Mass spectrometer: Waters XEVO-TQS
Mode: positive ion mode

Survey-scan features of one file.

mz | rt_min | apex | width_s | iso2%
737.897 | 4.51 | 4.6e7 | 37 | -
737.449 | 4.51 | 4.6e7 | 35 | -
738.153 | 4.51 | 4.6e7 | 24 | -
737.321 | 4.51 | 4.5e7 | 74 | -
737.641 | 4.51 | 4.4e7 | 34 | -
750.954 | 4.51 | 4.4e7 | 95 | -
750.826 | 4.51 | 4.2e7 | 116 | -
738.217 | 4.51 | 3.8e7 | 17 | -
738.025 | 4.53 | 4.3e7 | 32 | -
737.385 | 4.53 | 4.3e7 | 81 | -
736.488 | 4.53 | 4.0e7 | 56 | -
408.885 | 4.55 | 3.1e7 | 18 | -
408.949 | 4.63 | 3.2e7 | 18 | -
536.141 | 4.63 | 3.0e7 | 13 | -
536.013 | 4.65 | 3.0e7 | 19 | -
751.210 | 4.68 | 3.0e7 | 8 | -
832.242 | 4.70 | 2.8e7 | 6 | -
535.949 | 4.74 | 3.0e7 | 73 | -
832.818 | 4.74 | 3.0e7 | 11 | -
408.757 | 4.82 | 2.8e7 | 10 | -
612.313 | 4.86 | 2.9e7 | 15 | -
686.435 | 4.87 | 2.8e7 | 27 | -
832.626 | 4.89 | 2.8e7 | 13 | -
760.235 | 4.91 | 3.1e7 | 42 | -
694.564 | 4.91 | 2.9e7 | 14 | -
408.885 | 4.93 | 3.4e7 | 11 | -
832.562 | 4.93 | 2.9e7 | 10 | -
457.727 | 4.95 | 3.3e7 | 11 | -
535.757 | 5.01 | 2.8e7 | 10 | -
327.330 | 5.03 | 3.4e7 | 61 | -
832.882 | 5.03 | 2.9e7 | 41 | -
712.486 | 5.05 | 3.1e7 | 61 | -
694.564 | 5.08 | 3.1e7 | 26 | -
832.690 | 5.08 | 3.0e7 | 8 | -
832.626 | 5.08 | 2.8e7 | 16 | -
832.818 | 5.10 | 3.1e7 | 24 | -
832.754 | 5.10 | 2.9e7 | 22 | -
535.821 | 5.12 | 2.9e7 | 14 | -
831.602 | 5.14 | 3.0e7 | 64 | -
737.449 | 5.20 | 2.9e7 | 16 | -
535.885 | 5.22 | 3.3e7 | 101 | -
305.628 | 5.29 | 3.1e7 | 24 | -
240.074 | 5.39 | 3.0e7 | 11 | -
832.946 | 5.39 | 2.9e7 | 43 | -
832.562 | 5.41 | 2.8e7 | 24 | -
736.488 | 5.43 | 3.0e7 | 35 | -
536.077 | 5.45 | 3.0e7 | 23 | -
535.821 | 5.45 | 2.9e7 | 11 | -
750.634 | 5.50 | 2.9e7 | 14 | -
833.010 | 5.52 | 2.8e7 | 19 | -
832.690 | 5.52 | 2.8e7 | 8 | -
694.564 | 5.54 | 3.0e7 | 7 | -
686.435 | 5.56 | 3.1e7 | 45 | -
832.626 | 5.60 | 3.0e7 | 16 | -
612.313 | 5.62 | 2.9e7 | 22 | -
408.821 | 5.67 | 2.8e7 | 6 | -
536.013 | 5.71 | 3.1e7 | 80 | -
833.074 | 5.71 | 3.0e7 | 10 | -
716.326 | 5.73 | 3.2e7 | 50 | -
334.692 | 5.79 | 2.8e7 | 9 | -
750.954 | 5.83 | 3.4e7 | 17 | -
535.757 | 5.83 | 3.0e7 | 19 | -
832.690 | 5.84 | 3.0e7 | 11 | -
409.269 | 5.86 | 3.4e7 | 87 | -
409.333 | 5.86 | 3.4e7 | 35 | -
408.885 | 5.86 | 3.3e7 | 91 | -
408.821 | 5.86 | 2.9e7 | 7 | -
750.762 | 5.88 | 2.9e7 | 15 | -
832.754 | 5.90 | 3.0e7 | 49 | -
832.562 | 5.92 | 2.9e7 | 10 | -
536.141 | 5.92 | 2.8e7 | 22 | -
409.141 | 5.98 | 3.5e7 | 78 | -
832.818 | 6.02 | 3.1e7 | 46 | -
832.690 | 6.07 | 2.8e7 | 8 | -
536.077 | 6.09 | 3.0e7 | 37 | -
327.330 | 6.13 | 3.3e7 | 50 | -
832.434 | 6.13 | 2.8e7 | 9 | -
832.562 | 6.13 | 2.8e7 | 11 | -
535.757 | 6.17 | 2.8e7 | 38 | -
832.498 | 6.17 | 2.8e7 | 13 | -
716.326 | 6.23 | 3.1e7 | 8 | -
751.082 | 6.23 | 3.0e7 | 19 | -
536.141 | 6.24 | 2.9e7 | 55 | -
750.762 | 6.26 | 3.2e7 | 7 | -
750.826 | 6.26 | 2.9e7 | 10 | -
751.018 | 6.26 | 2.9e7 | 16 | -
750.954 | 6.26 | 2.8e7 | 8 | -
737.385 | 6.28 | 3.0e7 | 9 | -
694.564 | 6.30 | 3.3e7 | 26 | -
759.339 | 6.34 | 3.4e7 | 233 | -
832.818 | 6.36 | 3.1e7 | 27 | -
409.333 | 6.36 | 3.0e7 | 19 | -
716.326 | 6.45 | 3.0e7 | 35 | -
686.371 | 6.47 | 3.5e7 | 171 | -
536.077 | 6.47 | 2.8e7 | 18 | -
750.698 | 6.47 | 2.7e7 | 7 | -
831.602 | 6.53 | 3.0e7 | 48 | -
832.562 | 6.53 | 2.9e7 | 11 | -
832.946 | 6.57 | 2.9e7 | 24 | -
750.826 | 6.57 | 2.7e7 | 8 | -
832.754 | 6.59 | 2.9e7 | 8 | -
832.626 | 6.63 | 3.0e7 | 40 | -
408.821 | 6.66 | 3.4e7 | 46 | -
240.266 | 6.66 | 3.1e7 | 9 | -
832.882 | 6.68 | 2.9e7 | 6 | -
734.248 | 6.70 | 3.1e7 | 8 | -
832.690 | 6.70 | 3.1e7 | 32 | -
737.833 | 6.70 | 2.6e7 | 14 | -
833.010 | 6.72 | 2.8e7 | 24 | -
736.488 | 6.83 | 3.1e7 | 55 | -
760.235 | 6.89 | 3.1e7 | 69 | -
737.449 | 6.89 | 2.9e7 | 19 | -
832.242 | 6.89 | 2.8e7 | 22 | -
737.513 | 6.93 | 2.9e7 | 9 | -
832.946 | 6.97 | 2.9e7 | 8 | -
832.818 | 6.99 | 3.0e7 | 11 | -
832.882 | 7.03 | 3.2e7 | 35 | -
832.754 | 7.06 | 2.9e7 | 16 | -
535.821 | 7.08 | 2.9e7 | 35 | -
737.385 | 7.10 | 3.0e7 | 6 | -
750.826 | 7.14 | 2.9e7 | 9 | -
535.885 | 7.16 | 3.1e7 | 83 | -
408.949 | 7.18 | 3.5e7 | 120 | -
408.757 | 7.18 | 2.9e7 | 16 | -
612.313 | 7.20 | 2.9e7 | 41 | -
327.330 | 7.23 | 3.4e7 | 34 | -
536.141 | 7.23 | 3.0e7 | 9 | -
409.333 | 7.27 | 3.3e7 | 66 | -
833.010 | 7.27 | 2.9e7 | 29 | -
457.727 | 7.35 | 2.9e7 | 14 | -
535.821 | 7.37 | 3.0e7 | 27 | -
832.562 | 7.37 | 2.8e7 | 27 | -
716.326 | 7.37 | 2.7e7 | 8 | -
535.757 | 7.39 | 2.7e7 | 7 | -
487.621 | 7.41 | 3.3e7 | 194 | -
694.564 | 7.43 | 2.9e7 | 14 | -
536.013 | 7.44 | 3.0e7 | 29 | -
408.885 | 7.50 | 3.4e7 | 18 | -
832.370 | 7.52 | 2.8e7 | 7 | -
409.397 | 7.54 | 3.0e7 | 8 | -
832.754 | 7.54 | 2.9e7 | 21 | -
832.690 | 7.58 | 3.0e7 | 18 | -
832.498 | 7.62 | 2.9e7 | 25 | -
737.385 | 7.67 | 3.1e7 | 59 | -
737.513 | 7.67 | 2.9e7 | 9 | -
535.949 | 7.69 | 3.4e7 | 112 | -
734.248 | 7.69 | 3.3e7 | 14 | -
760.235 | 7.69 | 2.9e7 | 15 | -
736.488 | 7.71 | 3.1e7 | 37 | -
612.313 | 7.73 | 3.0e7 | 33 | -
716.326 | 7.81 | 3.1e7 | 21 | -
536.013 | 7.81 | 3.0e7 | 37 | -
686.435 | 7.81 | 2.9e7 | 29 | -
832.626 | 7.82 | 2.9e7 | 14 | -
832.882 | 7.84 | 2.9e7 | 25 | -
833.074 | 7.84 | 2.7e7 | 19 | -
734.248 | 7.88 | 3.5e7 | 51 | -
832.690 | 7.90 | 2.7e7 | 15 | -
737.897 | 7.92 | 2.9e7 | 7 | -
737.577 | 7.92 | 2.9e7 | 18 | -
760.235 | 8.01 | 3.0e7 | 101 | -
535.757 | 8.03 | 2.6e7 | 7 | -
327.330 | 8.15 | 3.6e7 | 120 | -
409.333 | 8.17 | 3.1e7 | 19 | -
737.705 | 8.17 | 3.0e7 | 13 | -
409.397 | 8.21 | 2.9e7 | 7 | -
409.269 | 8.22 | 3.7e7 | 138 | -
832.562 | 8.22 | 3.3e7 | 22 | -
716.326 | 8.22 | 2.8e7 | 7 | -
737.449 | 8.24 | 2.9e7 | 9 | -
737.513 | 8.24 | 2.8e7 | 10 | -
736.488 | 8.26 | 3.1e7 | 18 | -
612.313 | 8.30 | 3.0e7 | 55 | -
686.435 | 8.30 | 2.8e7 | 10 | -
831.602 | 8.40 | 3.3e7 | 55 | -
535.885 | 8.41 | 2.9e7 | 16 | -
832.946 | 8.43 | 3.1e7 | 73 | -
832.242 | 8.43 | 2.8e7 | 8 | -
737.833 | 8.45 | 2.8e7 | 11 | -
737.513 | 8.49 | 2.7e7 | 7 | -
536.141 | 8.55 | 2.9e7 | 19 | -
737.897 | 8.55 | 2.8e7 | 13 | -
487.621 | 8.57 | 3.2e7 | 70 | -
536.013 | 8.59 | 3.1e7 | 96 | -
535.821 | 8.61 | 2.8e7 | 37 | -
409.333 | 8.62 | 3.0e7 | 21 | -
832.946 | 8.62 | 3.0e7 | 7 | -
832.242 | 8.62 | 2.9e7 | 8 | -
832.882 | 8.66 | 3.1e7 | 47 | -
535.949 | 8.66 | 3.1e7 | 95 | -
832.562 | 8.66 | 3.0e7 | 34 | -
694.564 | 8.70 | 3.1e7 | 33 | -
535.757 | 8.70 | 2.8e7 | 16 | -
757.419 | 8.70 | 2.7e7 | 10 | -
737.385 | 8.72 | 2.8e7 | 7 | -
737.641 | 8.72 | 2.7e7 | 10 | -
832.626 | 8.78 | 2.8e7 | 45 | -
832.498 | 8.80 | 3.0e7 | 8 | -
535.885 | 8.81 | 3.1e7 | 17 | -
832.882 | 8.87 | 3.0e7 | 25 | -
694.564 | 8.91 | 2.8e7 | 10 | -
408.757 | 8.91 | 2.6e7 | 7 | -
408.821 | 8.93 | 3.2e7 | 72 | -
409.397 | 8.93 | 2.9e7 | 9 | -
833.074 | 8.93 | 2.7e7 | 9 | -
737.385 | 8.95 | 3.2e7 | 8 | -
716.326 | 8.95 | 3.0e7 | 7 | -
832.754 | 8.97 | 2.9e7 | 32 | -
737.513 | 9.02 | 3.2e7 | 8 | -
737.449 | 9.04 | 3.0e7 | 21 | -
535.821 | 9.10 | 3.2e7 | 37 | -
832.626 | 9.10 | 3.1e7 | 21 | -
832.434 | 9.12 | 2.9e7 | 11 | -
736.488 | 9.14 | 3.3e7 | 79 | -
737.833 | 9.14 | 2.8e7 | 9 | -
832.946 | 9.20 | 2.9e7 | 31 | -
832.562 | 9.20 | 2.9e7 | 15 | -
737.897 | 9.21 | 2.9e7 | 7 | -
737.641 | 9.21 | 2.8e7 | 11 | -
686.435 | 9.23 | 3.2e7 | 57 | -
240.330 | 9.23 | 2.9e7 | 10 | -
536.077 | 9.25 | 3.2e7 | 73 | -
487.621 | 9.27 | 3.3e7 | 42 | -
612.313 | 9.27 | 3.0e7 | 40 | -
536.141 | 9.31 | 3.0e7 | 25 | -
832.690 | 9.37 | 2.9e7 | 16 | -
832.754 | 9.39 | 2.9e7 | 8 | -
694.564 | 9.44 | 3.1e7 | 26 | -
408.821 | 9.46 | 3.3e7 | 38 | -
832.882 | 9.46 | 3.0e7 | 9 | -
737.961 | 9.50 | 2.8e7 | 9 | -
536.141 | 9.50 | 2.8e7 | 9 | -
737.513 | 9.58 | 2.9e7 | 14 | -
833.010 | 9.61 | 2.8e7 | 19 | -
832.626 | 9.65 | 3.1e7 | 11 | -
737.769 | 9.67 | 2.8e7 | 42 | -
737.449 | 9.69 | 3.0e7 | 9 | -
408.757 | 9.71 | 3.0e7 | 27 | -
832.754 | 9.77 | 3.2e7 | 22 | -
737.897 | 9.80 | 2.9e7 | 10 | -
832.498 | 9.84 | 3.2e7 | 8 | -
737.577 | 9.88 | 3.0e7 | 24 | -
694.564 | 9.90 | 3.2e7 | 7 | -
